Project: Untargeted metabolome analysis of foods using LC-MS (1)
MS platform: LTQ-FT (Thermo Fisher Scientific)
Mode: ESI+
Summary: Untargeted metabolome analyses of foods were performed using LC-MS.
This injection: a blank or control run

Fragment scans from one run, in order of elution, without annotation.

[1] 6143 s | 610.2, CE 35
- VERY STRONG [above 70% of base peak]: 355.2
- MEDIUM [10-30%]: 267.1 / 591.6 / 592.8
- WEAK [below 10%]: 157.0 / 221.2 / 238.7 / 251.1 / 281.0 / 381.2 / 453.4 / 464.4 / 510.5 / 526.3 / 539.2 / 561.1 / 563.5 / 568.6

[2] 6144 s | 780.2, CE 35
- VERY STRONG [above 70% of base peak]: 489.0 / 719.9 / 726.9 / 761.4
- STRONG [30-70%]: 526.1 / 659.3 / 712.9 / 723.8 / 730.4 / 735.4 / 743.3 / 763.5
- MEDIUM [10-30%]: 267.2 / 371.7 / 450.7 / 492.7 / 631.2 / 744.5

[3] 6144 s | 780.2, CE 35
- VERY STRONG [above 70% of base peak]: 727.7
- STRONG [30-70%]: 726.5 / 757.7 / 763.2
- MEDIUM [10-30%]: 355.9 / 417.6 / 437.6 / 527.8 / 709.6 / 722.0 / 745.0 / 762.0
- WEAK [below 10%]: 382.9 / 455.6 / 529.4 / 546.4 / 663.6 / 713.4

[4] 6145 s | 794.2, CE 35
- VERY STRONG [above 70% of base peak]: 727.0
- MEDIUM [10-30%]: 281.2 / 489.1 / 505.0 / 563.1 / 710.9
- WEAK [below 10%]: 296.7 / 341.1 / 357.0 / 371.1 / 401.1 / 431.0 / 488.5 / 503.6 / 549.2 / 578.9 / 691.0 / 775.1

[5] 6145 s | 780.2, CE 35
- VERY STRONG [above 70% of base peak]: 763.5
- STRONG [30-70%]: 473.3 / 491.0 / 505.2 / 552.6
- MEDIUM [10-30%]: 319.2 / 367.3 / 395.2 / 413.7 / 502.0 / 514.1 / 525.8 / 707.4 / 710.8 / 726.6 / 729.1 / 735.6 / 764.5

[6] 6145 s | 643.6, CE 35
- VERY STRONG [above 70% of base peak]: 523.1 / 627.2
- STRONG [30-70%]: 493.0 / 541.3 / 557.5 / 577.4 / 598.0 / 598.6 / 628.0
- MEDIUM [10-30%]: 300.4 / 324.4 / 463.5 / 470.4 / 500.3 / 509.3 / 528.7 / 578.2 / 626.3

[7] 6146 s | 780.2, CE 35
- VERY STRONG [above 70% of base peak]: 703.8 / 728.0 / 731.9 / 780.4
- STRONG [30-70%]: 243.4 / 341.4 / 357.2 / 475.0 / 490.3 / 676.6 / 713.7 / 762.6
- MEDIUM [10-30%]: 343.4 / 495.3 / 535.9 / 585.3 / 624.0 / 695.4

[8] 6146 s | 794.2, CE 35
- VERY STRONG [above 70% of base peak]: 726.9
- STRONG [30-70%]: 489.1
- MEDIUM [10-30%]: 341.1 / 356.9 / 401.1 / 504.8 / 563.2 / 578.9
- WEAK [below 10%]: 267.0 / 281.2 / 327.0 / 355.0 / 371.1 / 388.8 / 429.0 / 445.0 / 552.4 / 705.0

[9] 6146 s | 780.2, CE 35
- VERY STRONG [above 70% of base peak]: 763.7
- STRONG [30-70%]: 411.4 / 678.8 / 735.3 / 745.1
- MEDIUM [10-30%]: 524.4 / 739.1

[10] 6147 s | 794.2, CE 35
- VERY STRONG [above 70% of base peak]: 728.0
- STRONG [30-70%]: 490.2 / 727.2 / 745.3
- MEDIUM [10-30%]: 402.2 / 416.0 / 445.9 / 488.8 / 505.9 / 523.6 / 564.1 / 579.1 / 580.1 / 605.5 / 710.7 / 776.8
- WEAK [below 10%]: 296.4 / 667.6

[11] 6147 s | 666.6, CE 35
- VERY STRONG [above 70% of base peak]: 533.6 / 649.1 / 649.7
- STRONG [30-70%]: 267.0 / 329.5 / 364.2 / 367.2 / 401.1 / 469.0 / 487.4 / 529.6 / 537.2 / 542.3 / 609.9 / 621.2
- MEDIUM [10-30%]: 410.3 / 564.3 / 637.8

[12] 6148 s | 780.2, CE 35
- VERY STRONG [above 70% of base peak]: 579.4 / 728.9
- STRONG [30-70%]: 295.3 / 347.2 / 368.3 / 503.7 / 577.4 / 689.5 / 719.8 / 737.6 / 764.4
- MEDIUM [10-30%]: 331.0 / 340.1 / 404.0 / 449.3 / 625.6 / 714.9 / 723.1

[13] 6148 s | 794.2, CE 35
- VERY STRONG [above 70% of base peak]: 727.9
- MEDIUM [10-30%]: 328.2 / 356.9 / 504.9 / 506.0 / 579.1 / 580.0 / 712.1
- WEAK [below 10%]: 341.0 / 355.2 / 415.4 / 431.9 / 489.0 / 490.0 / 520.3 / 678.4 / 711.5 / 763.4

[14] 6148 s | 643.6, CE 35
- VERY STRONG [above 70% of base peak]: 341.3 / 407.0
- STRONG [30-70%]: 222.8 / 265.1 / 311.7 / 321.3 / 375.1 / 573.6 / 590.4 / 594.0 / 627.8
- MEDIUM [10-30%]: 220.9 / 325.3 / 484.8 / 597.2 / 612.5 / 626.7

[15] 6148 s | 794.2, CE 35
- VERY STRONG [above 70% of base peak]: 728.7
- MEDIUM [10-30%]: 357.0 / 489.0 / 490.6 / 506.7 / 580.9 / 713.0
- WEAK [below 10%]: 359.0 / 371.0 / 373.0 / 403.1 / 417.3 / 504.7 / 505.3 / 578.7 / 580.0 / 712.2 / 778.7

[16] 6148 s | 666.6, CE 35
- VERY STRONG [above 70% of base peak]: 383.0 / 631.5
- STRONG [30-70%]: 305.2 / 389.5 / 406.9 / 441.8 / 520.4 / 569.3 / 598.8 / 617.7 / 621.6 / 639.5 / 649.7
- MEDIUM [10-30%]: 212.5 / 433.6 / 459.4 / 511.7 / 611.4

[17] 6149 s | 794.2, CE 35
- VERY STRONG [above 70% of base peak]: 728.0
- STRONG [30-70%]: 489.2 / 727.1
- MEDIUM [10-30%]: 358.1 / 415.1 / 490.0 / 505.0 / 505.9 / 564.1 / 579.3 / 580.2 / 712.1
- WEAK [below 10%]: 281.2 / 355.2 / 356.9 / 371.1 / 402.0 / 563.1

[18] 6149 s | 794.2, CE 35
- VERY STRONG [above 70% of base peak]: 729.0
- STRONG [30-70%]: 491.1 / 728.3
- MEDIUM [10-30%]: 371.0 / 417.2 / 449.8 / 489.1 / 490.0 / 506.1 / 581.0 / 713.1 / 778.2
- WEAK [below 10%]: 281.3 / 341.2 / 357.0 / 403.2 / 565.0 / 745.1

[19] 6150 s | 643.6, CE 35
- VERY STRONG [above 70% of base peak]: 625.6
- MEDIUM [10-30%]: 434.4 / 451.4 / 469.6 / 558.0 / 573.1 / 590.0 / 594.0 / 609.4 / 626.4
- WEAK [below 10%]: 194.0 / 285.4 / 507.2 / 508.2 / 529.5 / 567.2 / 581.7 / 612.6

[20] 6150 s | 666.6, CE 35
- VERY STRONG [above 70% of base peak]: 649.6
- STRONG [30-70%]: 299.1
- MEDIUM [10-30%]: 249.5 / 301.3 / 407.1 / 417.6 / 471.4 / 509.3 / 521.5 / 583.8 / 604.7 / 605.5 / 618.4 / 626.5 / 631.6 / 633.7 / 637.7
- WEAK [below 10%]: 399.5

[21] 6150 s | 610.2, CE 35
- VERY STRONG [above 70% of base peak]: 355.1
- MEDIUM [10-30%]: 591.6
- WEAK [below 10%]: 221.0 / 267.0 / 281.4 / 328.4 / 408.6 / 415.2 / 489.0 / 551.4 / 556.5 / 561.0 / 577.0 / 581.1 / 592.6

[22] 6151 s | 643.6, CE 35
- VERY STRONG [above 70% of base peak]: 594.0
- STRONG [30-70%]: 200.0 / 391.2 / 445.1 / 626.0
- MEDIUM [10-30%]: 207.0 / 232.9 / 305.2 / 333.3 / 371.2 / 372.0 / 401.0 / 430.5 / 556.3 / 583.4 / 585.6 / 590.3 / 644.0

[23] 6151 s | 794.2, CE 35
- VERY STRONG [above 70% of base peak]: 729.0
- MEDIUM [10-30%]: 355.0 / 357.0 / 489.1 / 490.2 / 491.1 / 507.1 / 581.1 / 727.9
- WEAK [below 10%]: 223.0 / 281.4 / 341.6 / 372.1 / 403.1 / 415.6 / 431.1 / 445.9 / 506.4

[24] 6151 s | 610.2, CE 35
- VERY STRONG [above 70% of base peak]: 355.1
- MEDIUM [10-30%]: 267.1 / 591.4
- WEAK [below 10%]: 221.0 / 249.0 / 281.1 / 285.1 / 327.3 / 353.5 / 371.0 / 449.4 / 491.6 / 542.8 / 575.4 / 576.6 / 578.3 / 592.6

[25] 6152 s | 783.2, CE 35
- VERY STRONG [above 70% of base peak]: 729.9
- STRONG [30-70%]: 267.1
- MEDIUM [10-30%]: 331.3 / 517.5 / 545.1 / 713.9 / 723.8 / 733.8 / 739.5 / 765.0
- WEAK [below 10%]: 361.3 / 379.2 / 475.3 / 527.9 / 535.8 / 751.1 / 765.7 / 783.3

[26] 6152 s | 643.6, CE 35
- VERY STRONG [above 70% of base peak]: 626.7
- STRONG [30-70%]: 455.6 / 472.6 / 481.5 / 503.2 / 523.2 / 577.4 / 599.1 / 627.5
- MEDIUM [10-30%]: 267.4 / 291.5 / 392.2 / 447.1 / 500.3 / 531.6 / 602.1 / 613.3 / 616.4

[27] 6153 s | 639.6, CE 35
- VERY STRONG [above 70% of base peak]: 621.5
- STRONG [30-70%]: 389.2
- MEDIUM [10-30%]: 343.5 / 369.0 / 371.4 / 387.3 / 406.6 / 407.4 / 436.6 / 527.0 / 563.4 / 603.2 / 608.0 / 639.5
- WEAK [below 10%]: 327.3 / 369.7 / 553.4 / 572.0

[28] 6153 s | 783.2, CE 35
- VERY STRONG [above 70% of base peak]: 545.2 / 715.1 / 765.7
- STRONG [30-70%]: 469.3 / 535.3 / 593.4 / 683.6 / 700.0 / 715.8 / 725.9 / 733.0
- MEDIUM [10-30%]: 325.8 / 331.1 / 538.4 / 576.4 / 718.4 / 723.3 / 733.8

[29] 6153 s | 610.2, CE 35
- VERY STRONG [above 70% of base peak]: 355.1
- STRONG [30-70%]: 356.2
- MEDIUM [10-30%]: 267.2
- WEAK [below 10%]: 268.0 / 281.2 / 327.7 / 370.9 / 415.3 / 430.1 / 497.3 / 529.4 / 543.4 / 561.3 / 562.0 / 565.2 / 577.6 / 592.8 / 593.8

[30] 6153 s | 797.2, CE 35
- VERY STRONG [above 70% of base peak]: 491.2 / 582.0 / 730.0
- STRONG [30-70%]: 372.0 / 372.8 / 459.5 / 490.2 / 507.8 / 580.8 / 714.0 / 729.0
- MEDIUM [10-30%]: 431.4 / 481.6 / 487.8 / 522.5 / 573.4 / 712.9 / 761.0

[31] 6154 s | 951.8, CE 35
- VERY STRONG [above 70% of base peak]: 935.9
- MEDIUM [10-30%]: 697.5 / 701.5 / 775.6
- WEAK [below 10%]: 431.2 / 447.1 / 450.8 / 561.5 / 584.9 / 623.2 / 677.7 / 679.6 / 727.6 / 832.1 / 833.7 / 886.5 / 888.7 / 934.9

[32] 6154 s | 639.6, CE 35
- VERY STRONG [above 70% of base peak]: 621.5
- STRONG [30-70%]: 389.4
- MEDIUM [10-30%]: 203.0 / 397.7 / 406.8 / 551.5 / 581.4
- WEAK [below 10%]: 249.5 / 260.7 / 270.3 / 371.3 / 407.5 / 425.2 / 429.5 / 433.2 / 527.5 / 608.6 / 610.9

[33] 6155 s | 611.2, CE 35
- VERY STRONG [above 70% of base peak]: 355.1
- STRONG [30-70%]: 356.1
- MEDIUM [10-30%]: 267.1 / 592.5
- WEAK [below 10%]: 221.1 / 268.0 / 281.1 / 339.3 / 371.0 / 415.1 / 547.2 / 573.1 / 577.1

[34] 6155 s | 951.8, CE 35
- VERY STRONG [above 70% of base peak]: 935.9
- WEAK [below 10%]: 319.3 / 339.2 / 360.9 / 431.2 / 467.9 / 575.7 / 588.6 / 589.2 / 635.5 / 638.2 / 701.9 / 902.2 / 933.8

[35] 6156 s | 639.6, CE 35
- VERY STRONG [above 70% of base peak]: 621.4
- STRONG [30-70%]: 369.2 / 389.3
- MEDIUM [10-30%]: 251.2 / 311.1 / 371.3 / 387.2 / 407.0 / 569.3 / 611.4
- WEAK [below 10%]: 211.2 / 219.3 / 249.2 / 271.5 / 524.2 / 547.0 / 551.8 / 583.4

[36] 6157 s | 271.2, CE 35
- VERY STRONG [above 70% of base peak]: 253.1
- MEDIUM [10-30%]: 201.4 / 206.6
- WEAK [below 10%]: 67.6 / 133.1 / 140.6 / 151.0 / 187.7 / 205.3 / 209.1 / 210.6 / 213.2 / 224.4 / 229.1 / 235.1 / 237.4 / 254.2 / 271.3

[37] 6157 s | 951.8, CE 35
- VERY STRONG [above 70% of base peak]: 609.6 / 935.9
- MEDIUM [10-30%]: 401.3 / 697.2
- WEAK [below 10%]: 951.5

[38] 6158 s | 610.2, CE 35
- VERY STRONG [above 70% of base peak]: 355.1
- STRONG [30-70%]: 356.1
- MEDIUM [10-30%]: 266.9 / 593.7
- WEAK [below 10%]: 221.0 / 268.2 / 282.6 / 310.6 / 328.3 / 371.0 / 415.1 / 419.7 / 467.8 / 561.1 / 562.3 / 577.9 / 579.1 / 592.6

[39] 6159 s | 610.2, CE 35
- VERY STRONG [above 70% of base peak]: 355.1 / 356.0 / 357.0
- MEDIUM [10-30%]: 281.1 / 371.0 / 563.0 / 593.6 / 594.9 / 595.5
- WEAK [below 10%]: 221.0 / 267.0 / 268.2 / 269.1 / 282.3 / 310.6 / 359.4 / 473.5 / 578.7

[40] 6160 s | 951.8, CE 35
- VERY STRONG [above 70% of base peak]: 936.4 / 937.8
- STRONG [30-70%]: 919.6
- MEDIUM [10-30%]: 387.7 / 432.2 / 832.3
- WEAK [below 10%]: 327.2 / 329.3 / 356.2 / 477.2 / 478.1 / 521.9 / 556.7 / 640.2 / 882.3 / 891.6 / 893.8 / 896.5

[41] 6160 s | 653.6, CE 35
- VERY STRONG [above 70% of base peak]: 383.2 / 636.0 / 636.7
- STRONG [30-70%]: 296.4 / 372.3 / 384.4 / 489.6 / 587.6 / 637.4
- MEDIUM [10-30%]: 229.2 / 290.8 / 301.3 / 370.3 / 397.5 / 493.6 / 539.5 / 605.5 / 623.5

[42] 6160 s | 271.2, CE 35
- VERY STRONG [above 70% of base peak]: 253.2
- STRONG [30-70%]: 157.1

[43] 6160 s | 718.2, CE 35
- VERY STRONG [above 70% of base peak]: 700.1
- STRONG [30-70%]: 341.1 / 371.0 / 429.1
- MEDIUM [10-30%]: 228.0 / 298.8 / 315.0 / 355.0 / 375.0 / 555.1 / 599.2 / 650.6 / 658.4 / 659.4 / 669.8 / 685.7 / 700.8 / 702.9

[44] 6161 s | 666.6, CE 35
- VERY STRONG [above 70% of base peak]: 606.7 / 648.5
- STRONG [30-70%]: 246.6 / 445.2 / 617.5 / 621.8 / 629.8 / 647.8
- MEDIUM [10-30%]: 199.9 / 311.6 / 422.2 / 457.5 / 487.2 / 539.2 / 566.7 / 599.6 / 601.3 / 635.5

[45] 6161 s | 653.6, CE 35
- VERY STRONG [above 70% of base peak]: 635.6
- STRONG [30-70%]: 201.0 / 383.0 / 383.6 / 636.7
- MEDIUM [10-30%]: 229.0 / 257.2 / 291.0 / 341.2 / 355.1 / 369.5 / 393.4 / 397.3 / 401.7 / 428.3 / 445.6 / 555.7 / 637.4

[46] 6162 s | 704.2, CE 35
- VERY STRONG [above 70% of base peak]: 685.7 / 686.6
- STRONG [30-70%]: 328.8 / 518.2 / 583.3 / 603.4 / 611.5 / 613.3 / 641.4 / 657.9 / 658.7
- MEDIUM [10-30%]: 211.3 / 385.4 / 442.7 / 569.1 / 644.3 / 660.5 / 704.0

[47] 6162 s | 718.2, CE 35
- VERY STRONG [above 70% of base peak]: 371.0 / 700.3
- STRONG [30-70%]: 699.5
- MEDIUM [10-30%]: 266.9 / 297.2 / 309.5 / 354.9 / 355.5 / 393.4 / 429.0 / 444.9 / 552.4 / 595.9 / 618.5 / 682.4 / 690.0 / 701.6 / 702.4

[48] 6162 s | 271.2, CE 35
- VERY STRONG [above 70% of base peak]: 253.1
- MEDIUM [10-30%]: 94.9 / 113.2 / 147.1 / 200.4 / 235.3

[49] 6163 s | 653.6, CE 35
- VERY STRONG [above 70% of base peak]: 635.6
- STRONG [30-70%]: 355.5 / 383.4
- MEDIUM [10-30%]: 218.8 / 266.9 / 341.4 / 417.1 / 439.4 / 456.2 / 463.5 / 470.4 / 471.4 / 501.1 / 535.6 / 591.1 / 600.5 / 608.7 / 634.8

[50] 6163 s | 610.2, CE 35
- VERY STRONG [above 70% of base peak]: 355.1 / 356.2
- STRONG [30-70%]: 357.2
- MEDIUM [10-30%]: 221.1 / 267.1 / 281.2 / 282.2 / 373.2 / 563.3 / 593.4
- WEAK [below 10%]: 268.3 / 269.1 / 283.1 / 548.3 / 577.9 / 580.8 / 594.8 / 595.6

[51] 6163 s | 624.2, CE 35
- VERY STRONG [above 70% of base peak]: 605.4
- STRONG [30-70%]: 389.4 / 459.0 / 477.5 / 544.1 / 563.8 / 573.8 / 574.9 / 575.6 / 587.5 / 606.4 / 624.2
- MEDIUM [10-30%]: 409.4 / 439.4 / 453.3 / 524.6 / 534.5 / 539.4

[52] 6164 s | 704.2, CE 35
- VERY STRONG [above 70% of base peak]: 447.5 / 595.3 / 654.6 / 685.4 / 686.6
- STRONG [30-70%]: 207.2 / 421.5 / 429.0 / 526.4 / 568.1 / 610.6 / 612.4 / 659.6
- MEDIUM [10-30%]: 360.9 / 403.5 / 600.7 / 617.6 / 667.4

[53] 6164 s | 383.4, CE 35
- VERY STRONG [above 70% of base peak]: 352.3
- MEDIUM [10-30%]: 240.7 / 289.1 / 299.1 / 311.5 / 327.4 / 337.1 / 365.4 / 366.2
- WEAK [below 10%]: 167.2 / 197.3 / 221.1 / 239.3 / 267.1 / 269.1 / 279.1 / 315.0 / 326.0

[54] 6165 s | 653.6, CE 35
- VERY STRONG [above 70% of base peak]: 383.2 / 635.5
- STRONG [30-70%]: 351.4 / 401.5 / 465.3
- MEDIUM [10-30%]: 229.3 / 270.9 / 313.5 / 333.1 / 341.2 / 369.4 / 383.9 / 389.4 / 502.1 / 520.9 / 599.5 / 607.5 / 617.6

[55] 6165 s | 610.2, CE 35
- VERY STRONG [above 70% of base peak]: 356.1
- STRONG [30-70%]: 355.1 / 357.2
- MEDIUM [10-30%]: 267.1 / 268.0 / 281.2 / 578.9 / 593.4 / 594.6 / 595.3
- WEAK [below 10%]: 269.1 / 282.2 / 283.0 / 365.2 / 370.9 / 491.1 / 519.8 / 577.8

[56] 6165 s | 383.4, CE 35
- VERY STRONG [above 70% of base peak]: 352.4
- MEDIUM [10-30%]: 225.1 / 299.2 / 309.1 / 313.2 / 323.2 / 364.8
- WEAK [below 10%]: 165.3 / 206.8 / 235.4 / 295.2 / 304.5 / 339.5 / 342.1 / 347.4 / 353.0 / 355.4 / 365.6

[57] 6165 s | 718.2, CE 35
- VERY STRONG [above 70% of base peak]: 700.1
- STRONG [30-70%]: 371.0 / 429.1 / 701.3
- MEDIUM [10-30%]: 239.2 / 267.1 / 355.1 / 418.2 / 441.6 / 586.1 / 617.0 / 629.9 / 653.7
- WEAK [below 10%]: 248.9 / 277.2 / 445.2 / 489.0 / 622.8

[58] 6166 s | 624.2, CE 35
- VERY STRONG [above 70% of base peak]: 355.0 / 475.5 / 561.4 / 593.4 / 605.7
- STRONG [30-70%]: 275.3 / 429.4 / 477.5 / 478.4 / 483.5 / 521.5 / 525.6 / 536.4 / 537.4 / 574.2 / 587.4 / 591.3 / 606.6

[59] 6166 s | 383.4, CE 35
- VERY STRONG [above 70% of base peak]: 352.3
- MEDIUM [10-30%]: 169.4 / 219.3 / 223.3 / 253.3 / 309.1 / 313.3 / 323.5 / 325.5 / 347.1 / 365.3
- WEAK [below 10%]: 167.3 / 208.9 / 249.2 / 269.1 / 294.8 / 321.0 / 328.7

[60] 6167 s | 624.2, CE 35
- VERY STRONG [above 70% of base peak]: 355.1 / 575.5 / 587.8
- STRONG [30-70%]: 451.5 / 477.3 / 553.7 / 557.3 / 561.6 / 579.7 / 592.2 / 605.6
- MEDIUM [10-30%]: 249.3 / 305.8 / 331.4 / 402.3 / 408.9 / 475.0 / 606.9

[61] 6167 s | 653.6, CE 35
- VERY STRONG [above 70% of base peak]: 636.5
- STRONG [30-70%]: 383.4 / 389.4
- MEDIUM [10-30%]: 243.3 / 323.7 / 355.5 / 370.1 / 377.5 / 402.2 / 403.6 / 407.9 / 444.5 / 452.8 / 472.3 / 507.5 / 545.4 / 600.5 / 612.5

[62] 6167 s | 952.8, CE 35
- VERY STRONG [above 70% of base peak]: 937.0
- STRONG [30-70%]: 935.2
- MEDIUM [10-30%]: 831.3
- WEAK [below 10%]: 337.2 / 430.9 / 448.4 / 449.2 / 477.4 / 523.5 / 535.2 / 626.7 / 701.9 / 735.8 / 787.5 / 803.4 / 829.4 / 893.8 / 897.2

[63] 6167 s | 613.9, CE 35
- VERY STRONG [above 70% of base peak]: 356.0 / 357.1 / 358.1
- STRONG [30-70%]: 595.4 / 596.3
- MEDIUM [10-30%]: 270.0 / 355.1 / 359.0 / 425.3 / 508.7 / 509.6 / 546.5 / 554.6 / 580.3
- WEAK [below 10%]: 271.2 / 283.2 / 479.0 / 491.6

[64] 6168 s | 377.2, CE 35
- VERY STRONG [above 70% of base peak]: 156.0
- WEAK [below 10%]: 195.3 / 231.2 / 248.4 / 310.1 / 336.5 / 359.4

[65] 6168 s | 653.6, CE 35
- VERY STRONG [above 70% of base peak]: 637.0
- STRONG [30-70%]: 383.3
- MEDIUM [10-30%]: 215.1 / 219.1 / 243.2 / 327.3 / 384.3 / 401.4 / 402.7 / 418.4 / 423.7 / 430.8 / 500.1 / 605.5 / 618.3 / 619.2 / 635.1 / 636.3

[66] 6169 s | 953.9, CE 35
- VERY STRONG [above 70% of base peak]: 683.0 / 937.2 / 937.9
- STRONG [30-70%]: 392.3 / 936.5
- MEDIUM [10-30%]: 533.9 / 622.9
- WEAK [below 10%]: 329.6 / 592.6

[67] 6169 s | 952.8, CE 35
- VERY STRONG [above 70% of base peak]: 937.0
- STRONG [30-70%]: 935.5
- WEAK [below 10%]: 329.5 / 399.1 / 441.3 / 454.6 / 477.2 / 547.7 / 653.3 / 674.7 / 711.3 / 730.1 / 762.6 / 787.2 / 831.3 / 876.8 / 903.7 / 934.6

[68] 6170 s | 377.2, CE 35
- VERY STRONG [above 70% of base peak]: 156.0
- WEAK [below 10%]: 286.4 / 317.4 / 327.9 / 342.4 / 345.6 / 370.9

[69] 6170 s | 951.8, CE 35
- VERY STRONG [above 70% of base peak]: 935.3 / 937.0
- MEDIUM [10-30%]: 326.3 / 433.1 / 564.5 / 831.6 / 833.9 / 891.5 / 935.9
- WEAK [below 10%]: 431.2 / 463.2 / 587.5 / 701.6 / 703.4 / 728.7 / 878.5

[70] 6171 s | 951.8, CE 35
- VERY STRONG [above 70% of base peak]: 832.4 / 937.5
- MEDIUM [10-30%]: 321.9 / 357.0 / 435.1 / 491.4 / 565.2 / 727.8 / 829.9 / 894.0 / 938.1
- WEAK [below 10%]: 433.1 / 605.4 / 780.2 / 935.7

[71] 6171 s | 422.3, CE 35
- VERY STRONG [above 70% of base peak]: 265.3 / 404.2
- STRONG [30-70%]: 355.5 / 391.0
- MEDIUM [10-30%]: 175.2 / 221.1 / 225.2 / 243.1 / 281.1 / 285.2 / 297.4 / 337.4 / 354.9 / 357.1 / 359.0 / 370.2 / 376.9 / 389.4

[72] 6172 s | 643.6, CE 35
- VERY STRONG [above 70% of base peak]: 626.4
- STRONG [30-70%]: 224.2 / 288.1 / 387.3 / 432.5 / 473.9 / 571.6 / 576.5 / 612.4 / 625.4
- MEDIUM [10-30%]: 190.2 / 258.9 / 344.3 / 434.1 / 522.4 / 543.5 / 573.0 / 599.6

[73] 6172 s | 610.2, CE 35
- VERY STRONG [above 70% of base peak]: 355.1
- MEDIUM [10-30%]: 267.0
- WEAK [below 10%]: 221.2 / 281.3 / 285.0 / 370.9 / 463.4 / 576.9 / 591.8 / 592.8

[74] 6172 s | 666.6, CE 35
- VERY STRONG [above 70% of base peak]: 649.8
- STRONG [30-70%]: 283.5 / 386.5 / 582.5 / 622.5 / 631.0
- MEDIUM [10-30%]: 215.2 / 267.4 / 311.5 / 371.4 / 389.4 / 415.3 / 435.5 / 471.0 / 483.4 / 535.5 / 591.5 / 625.6
